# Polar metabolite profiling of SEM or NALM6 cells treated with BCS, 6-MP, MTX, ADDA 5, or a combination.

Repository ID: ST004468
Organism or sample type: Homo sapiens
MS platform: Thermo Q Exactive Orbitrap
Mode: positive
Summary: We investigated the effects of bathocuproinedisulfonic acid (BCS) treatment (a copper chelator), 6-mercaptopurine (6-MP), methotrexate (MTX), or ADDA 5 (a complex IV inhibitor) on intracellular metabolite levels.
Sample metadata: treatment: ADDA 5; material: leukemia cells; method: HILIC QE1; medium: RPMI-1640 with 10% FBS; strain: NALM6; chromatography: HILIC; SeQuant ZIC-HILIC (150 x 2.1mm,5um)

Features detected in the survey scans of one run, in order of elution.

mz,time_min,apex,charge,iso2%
220.133,16.50,2.9e4,-,-
710.076,16.53,5.1e4,-,-
118.090,16.53,4.0e4,-,-
140.959,16.53,3.4e4,-,-
396.162,16.53,3.2e4,-,-
709.791,16.56,3.4e4,-,-
198.055,16.58,3.6e4,-,-
334.960,16.61,4.4e4,-,-
240.159,16.61,3.2e4,-,-
278.903,16.61,2.6e4,-,-
88.021,16.64,3.8e4,-,-
124.112,16.64,3.4e4,-,-
193.122,16.64,3.3e4,-,-
187.180,16.64,3.3e4,-,-
425.955,16.67,1.0e5,-,-
456.230,16.67,4.4e4,-,-
138.066,16.67,4.3e4,-,-
208.169,16.67,4.0e4,-,-
445.011,16.67,3.5e4,-,-
537.190,16.67,3.4e4,-,-
72.044,16.67,3.2e4,-,-
421.000,16.69,2.7e5,1,-
447.937,16.69,4.7e4,-,-
162.087,16.69,4.5e4,-,-
331.002,16.69,3.4e4,-,-
354.336,16.69,2.6e4,-,-
396.162,16.72,4.1e4,-,-
198.017,16.72,3.5e4,-,-
358.367,16.77,3.6e4,-,-
127.061,16.77,3.5e4,-,-
130.086,16.80,4.2e4,-,-
163.079,16.80,3.8e4,-,-
178.049,16.80,3.7e4,-,-
145.170,16.83,4.5e4,-,-
399.346,16.83,4.3e4,-,-
227.211,16.83,3.7e4,-,-
211.199,16.83,3.7e4,-,-
415.388,16.83,3.1e4,-,-
302.195,16.83,3.0e4,-,-
176.103,16.86,3.1e5,-,-
